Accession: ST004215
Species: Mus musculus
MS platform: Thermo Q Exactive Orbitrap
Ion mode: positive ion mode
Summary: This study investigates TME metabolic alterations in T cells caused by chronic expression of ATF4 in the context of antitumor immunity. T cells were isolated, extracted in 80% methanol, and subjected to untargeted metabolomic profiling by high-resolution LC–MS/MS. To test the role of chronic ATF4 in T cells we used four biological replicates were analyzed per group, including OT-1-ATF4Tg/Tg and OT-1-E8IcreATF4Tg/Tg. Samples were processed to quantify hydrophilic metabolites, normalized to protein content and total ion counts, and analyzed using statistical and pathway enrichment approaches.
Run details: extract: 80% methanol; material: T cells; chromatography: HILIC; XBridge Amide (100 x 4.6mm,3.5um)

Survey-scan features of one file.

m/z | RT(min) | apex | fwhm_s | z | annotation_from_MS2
124.0869 | 9.13 | 1.1e6 | 27 | - |
132.1018 | 9.15 | 1.0e8 | 316 | 1 | C6H14NO2+
86.0964 | 9.15 | 3.9e6 | 8 | - |
64.0160 | 9.15 | 1.9e6 | 140 | - |
106.0862 | 9.24 | 1.7e7 | 18 | 1 |
211.1650 | 9.24 | 5.2e6 | 15 | 1 |
285.2168 | 9.24 | 1.2e6 | 22 | 1 |
105.0423 | 9.29 | 1.6e6 | 152 | 1 |
104.1070 | 9.32 | 2.2e7 | 8 | 1 |
79.9897 | 9.32 | 3.2e6 | 25 | - |
120.9662 | 9.32 | 1.5e6 | 15 | - |
83.0604 | 9.38 | 5.1e6 | 10 | - |
86.0964 | 9.41 | 3.5e6 | 13 | - |
122.0812 | 9.41 | 1.2e6 | 149 | - |
119.0896 | 9.41 | 1.1e6 | 17 | - |
104.1070 | 9.43 | 1.9e7 | 17 | 1 |
83.0603 | 9.57 | 5.7e6 | 18 | - |
90.0550 | 9.57 | 2.8e6 | 27 | - |
116.0706 | 9.57 | 1.7e6 | 43 | - |
119.0896 | 9.63 | 1.1e6 | 27 | - |
132.1070 | 9.66 | 8.7e5 | 290 | 1 |
81.0447 | 9.68 | 2.1e6 | 25 | - |
132.0775 | 9.68 | 1.8e6 | 7 | - |
110.0270 | 9.71 | 4.3e6 | 20 | 1 |
124.0869 | 9.71 | 1.3e6 | 57 | - |
60.0559 | 9.74 | 3.0e6 | 8 | 1 |
90.0913 | 9.77 | 1.7e6 | 12 | - |
132.0661 | 9.85 | 8.9e6 | 22 | 1 |
90.0549 | 9.85 | 5.5e6 | 27 | - |
146.1650 | 9.85 | 4.3e6 | 43 | - | spermidine, C7H19N3 [M+H]+
147.1127 | 9.85 | 2.9e6 | 165 | - |
90.0913 | 9.85 | 1.9e6 | 13 | 1 |
122.0811 | 9.85 | 1.7e6 | 32 | - |
132.0774 | 9.88 | 7.7e6 | 18 | 1 |
76.0757 | 9.88 | 2.2e6 | 7 | - |
76.0757 | 9.99 | 7.3e6 | 7 | - |
162.1123 | 10.02 | 9.3e6 | 20 | 1 | C7H16NO3+
76.0757 | 10.07 | 8.6e6 | 10 | 1 |
120.0655 | 10.07 | 1.8e6 | 36 | 1 |
119.0897 | 10.07 | 9.6e5 | 10 | - |
151.1440 | 10.10 | 6.9e6 | 13 | 1 |
90.0549 | 10.15 | 6.4e6 | 5 | - |
146.0923 | 10.15 | 5.5e6 | 12 | 1 |
81.0447 | 10.15 | 2.1e6 | 10 | - |
76.0393 | 10.15 | 1.2e6 | 8 | - |
148.0602 | 10.18 | 2.8e6 | 5 | - | C5H10NO4+
129.0660 | 10.24 | 1.1e6 | 12 | 1 |
90.0550 | 10.32 | 9.0e6 | 15 | 1 |
330.0724 | 10.32 | 9.5e5 | 20 | - |
76.0393 | 10.35 | 1.5e6 | 18 | 1 |
308.0906 | 10.40 | 9.7e6 | 20 | 1 |
148.0603 | 10.43 | 2.9e7 | 18 | 1 | glutamic acid, C5H9NO4 [M+H]+
258.1099 | 10.43 | 5.7e6 | 25 | - |
83.0603 | 10.43 | 5.4e6 | 7 | - |
104.0706 | 10.43 | 3.5e6 | 20 | 1 | C4H10NO2+
130.0500 | 10.43 | 1.9e6 | 10 | 1 |
72.0808 | 10.43 | 1.5e6 | 60 | - |
166.0861 | 10.49 | 8.8e6 | 99 | - | C9H11NO2 [M+H]+
133.1051 | 10.49 | 6.0e6 | 65 | - |
81.0447 | 10.49 | 2.1e6 | 35 | - |
79.9897 | 10.49 | 2.0e6 | 35 | - |
116.0706 | 10.49 | 1.3e6 | 25 | - |
146.0811 | 10.49 | 1.1e6 | 61 | - |
150.0582 | 10.51 | 2.6e6 | 40 | - | Methionine, C5H11NO2S [M+H]+
125.0710 | 10.51 | 8.8e5 | 98 | 1 |
106.0863 | 10.54 | 1.2e6 | 17 | 1 |
86.0964 | 10.60 | 3.5e6 | 20 | - |
147.0763 | 10.60 | 1.0e6 | 23 | 1 |
122.0811 | 10.68 | 1.2e6 | 10 | - |
134.0445 | 10.74 | 2.0e6 | 18 | 1 | C4H7NO4 [M+H]+
146.1650 | 10.76 | 4.3e6 | 37 | - | spermidine, C7H19N3 [M+H]+
146.1174 | 10.79 | 3.7e6 | 15 | 1 | C7H16NO2+
147.1127 | 10.79 | 2.9e6 | 65 | - |
257.1856 | 10.79 | 1.3e6 | 15 | 1 |
133.0606 | 10.85 | 1.3e7 | 20 | 1 |
86.0964 | 10.85 | 3.2e6 | 15 | - |
116.0706 | 10.85 | 1.2e6 | 83 | - |
79.9897 | 10.90 | 2.3e6 | 15 | - |
216.0629 | 10.90 | 9.0e5 | 18 | 1 |
625.1136 | 10.96 | 1.3e6 | 15 | 1 |
608.0880 | 10.96 | 9.6e5 | 15 | 1 |
146.1650 | 10.99 | 4.8e6 | 7 | - | spermidine, C7H19N3 [M+H]+
72.0808 | 10.99 | 1.4e6 | 17 | - |
176.1028 | 10.99 | 9.1e5 | 17 | 1 | Citrulline, C6H13N3O3 [M+H]+
150.0582 | 11.01 | 2.5e6 | 61 | - | Methionine, C5H11NO2S [M+H]+
83.0604 | 11.04 | 4.9e6 | 12 | - |
124.0869 | 11.04 | 1.3e6 | 58 | - |
79.9897 | 11.07 | 3.7e6 | 5 | - |
83.0603 | 11.15 | 5.0e6 | 10 | - |
90.0549 | 11.18 | 1.9e6 | 25 | - |
136.9400 | 11.24 | 3.4e7 | 8 | - |
146.1650 | 11.24 | 6.1e6 | 15 | 1 | spermidine, C7H19N3 [M+H]+
138.9381 | 11.24 | 4.6e6 | 8 | - |
120.9662 | 11.26 | 2.0e6 | 15 | - |
156.1494 | 11.26 | 1.5e6 | 73 | 1 |
83.0603 | 11.32 | 4.8e6 | 36 | - |
174.8863 | 11.32 | 1.6e6 | 15 | - |
133.1052 | 11.35 | 5.4e6 | 13 | - |
212.8421 | 11.35 | 1.3e6 | 15 | - |
136.9401 | 11.37 | 4.5e7 | 13 | 1 |
79.9897 | 11.37 | 1.8e7 | 10 | 1 |
234.9169 | 11.37 | 1.2e7 | 15 | 1 |
94.9296 | 11.37 | 3.3e6 | 17 | - |
332.8936 | 11.37 | 2.4e6 | 13 | 1 |
664.1151 | 11.37 | 1.5e6 | 18 | 1 |
112.8957 | 11.37 | 1.0e6 | 17 | - |
208.0135 | 11.37 | 9.9e5 | 17 | 1 |
176.8752 | 11.40 | 5.1e6 | 17 | 1 |
166.9506 | 11.40 | 3.2e6 | 17 | 1 |
86.0964 | 11.46 | 3.1e6 | 77 | - |
64.0159 | 11.48 | 5.1e6 | 5 | - |
104.9923 | 11.48 | 2.9e6 | 5 | - |
160.9013 | 11.48 | 2.6e6 | 10 | - |
316.9197 | 11.48 | 1.8e6 | 10 | 1 |
218.9431 | 11.51 | 9.6e6 | 10 | 1 |
105.0423 | 11.51 | 8.4e6 | 5 | - |
78.9557 | 11.51 | 1.1e6 | 12 | - |
123.0553 | 11.51 | 1.1e6 | 185 | - | C6H6N2O [M+H]+
120.9662 | 11.54 | 1.7e7 | 16 | 1 |
133.1052 | 11.54 | 5.2e6 | 51 | - |
300.9458 | 11.54 | 4.8e6 | 10 | 1 |
144.9274 | 11.54 | 4.1e6 | 10 | - |
382.9487 | 11.54 | 1.7e6 | 10 | 1 |
150.9767 | 11.54 | 1.7e6 | 13 | 1 |
202.9692 | 11.57 | 2.6e7 | 23 | 1 |
308.9332 | 11.57 | 1.8e6 | 21 | - |
242.9616 | 11.57 | 1.7e6 | 15 | - |
105.9956 | 11.57 | 1.4e6 | 7 | - |
284.9720 | 11.59 | 1.8e7 | 29 | 1 |
64.0159 | 11.62 | 4.4e7 | 10 | - |
366.9749 | 11.62 | 7.9e6 | 36 | 1 |
448.9780 | 11.62 | 3.9e6 | 43 | 1 |
530.9815 | 11.62 | 2.1e6 | 41 | - |
62.9819 | 11.62 | 1.3e6 | 21 | - |
104.9923 | 11.68 | 9.5e7 | 10 | - |
64.0159 | 11.68 | 6.0e7 | 10 | - |
612.9831 | 11.70 | 1.2e6 | 43 | 1 |
64.0160 | 11.79 | 6.1e7 | 10 | - |
244.9538 | 11.81 | 1.6e6 | 74 | 1 |
104.9923 | 11.84 | 1.2e8 | 15 | - |
135.0028 | 11.84 | 9.4e6 | 74 | 1 |
217.0058 | 11.84 | 3.8e6 | 75 | 1 |
162.9508 | 11.84 | 1.2e6 | 57 | - |
105.0423 | 11.87 | 3.9e7 | 20 | - |
176.0658 | 11.87 | 3.3e6 | 79 | - |
269.0135 | 11.87 | 8.7e5 | 21 | - |
79.9897 | 11.89 | 4.1e6 | 34 | - |
64.0160 | 11.95 | 7.9e7 | 13 | - |
162.0501 | 11.95 | 1.6e6 | 79 | - |
105.0423 | 12.00 | 4.3e7 | 8 | - |
64.0159 | 12.06 | 8.1e7 | 7 | - |
186.9864 | 12.06 | 1.7e6 | 31 | - |
62.9819 | 12.06 | 1.3e6 | 16 | - |
146.0188 | 12.09 | 5.0e7 | 79 | - |
258.0688 | 12.09 | 1.6e6 | 75 | - |
105.0423 | 12.14 | 4.6e7 | 10 | - |
64.0159 | 12.17 | 8.8e7 | 10 | - |
165.0134 | 12.22 | 6.0e6 | 79 | 1 |
340.0714 | 12.22 | 1.2e6 | 67 | 1 |
463.0146 | 12.25 | 1.1e6 | 67 | 1 |
299.0086 | 12.28 | 3.6e6 | 74 | 1 |
254.9827 | 12.28 | 1.9e6 | 69 | 1 |
188.9994 | 12.28 | 1.7e6 | 70 | - |
269.0135 | 12.28 | 1.1e6 | 29 | - |
292.9593 | 12.30 | 1.3e7 | 75 | - |
516.9866 | 12.30 | 4.5e6 | 65 | 1 |
434.9836 | 12.30 | 2.5e6 | 67 | - |
456.9655 | 12.30 | 2.2e6 | 64 | - |
187.0039 | 12.30 | 1.4e6 | 65 | - |
104.9923 | 12.33 | 1.3e8 | 33 | 1 |
270.9775 | 12.33 | 3.9e6 | 77 | - |
381.0116 | 12.33 | 1.8e6 | 72 | - |
64.0160 | 12.36 | 1.0e8 | 8 | - |
64.0160 | 12.41 | 1.0e8 | 7 | - |
62.9819 | 12.41 | 1.3e6 | 16 | - |
105.0423 | 12.47 | 5.4e7 | 13 | - |
186.9868 | 12.47 | 1.9e6 | 36 | - |
680.9905 | 12.47 | 9.8e5 | 54 | - |
64.0160 | 12.49 | 1.1e8 | 7 | 1 |
268.9832 | 12.49 | 1.6e6 | 69 | - |
268.9864 | 12.49 | 1.6e6 | 69 | - |
702.9730 | 12.52 | 3.6e6 | 52 | - |
186.9953 | 12.55 | 2.3e8 | 75 | 1 |
268.9982 | 12.55 | 2.0e8 | 70 | 1 |
433.0042 | 12.55 | 6.8e7 | 62 | 1 |
597.0101 | 12.55 | 2.8e7 | 47 | - |
374.9622 | 12.55 | 6.4e6 | 70 | 1 |
538.9688 | 12.55 | 4.5e6 | 54 | 1 |
620.9705 | 12.55 | 4.0e6 | 54 | 1 |
649.9915 | 12.55 | 2.2e6 | 39 | 2 |
690.9923 | 12.55 | 2.0e6 | 33 | - |
598.9892 | 12.55 | 1.6e6 | 64 | - |
517.0119 | 12.55 | 1.3e6 | 52 | 1 |
568.4906 | 12.55 | 1.3e6 | 46 | - |
772.9950 | 12.55 | 1.2e6 | 33 | - |
579.9696 | 12.55 | 1.2e6 | 49 | - |
64.0176 | 12.55 | 1.0e6 | 23 | - |
66.3336 | 12.55 | 9.7e5 | 46 | - |
599.0149 | 12.55 | 9.3e5 | 47 | - |
336.9854 | 12.55 | 8.7e5 | 65 | - |
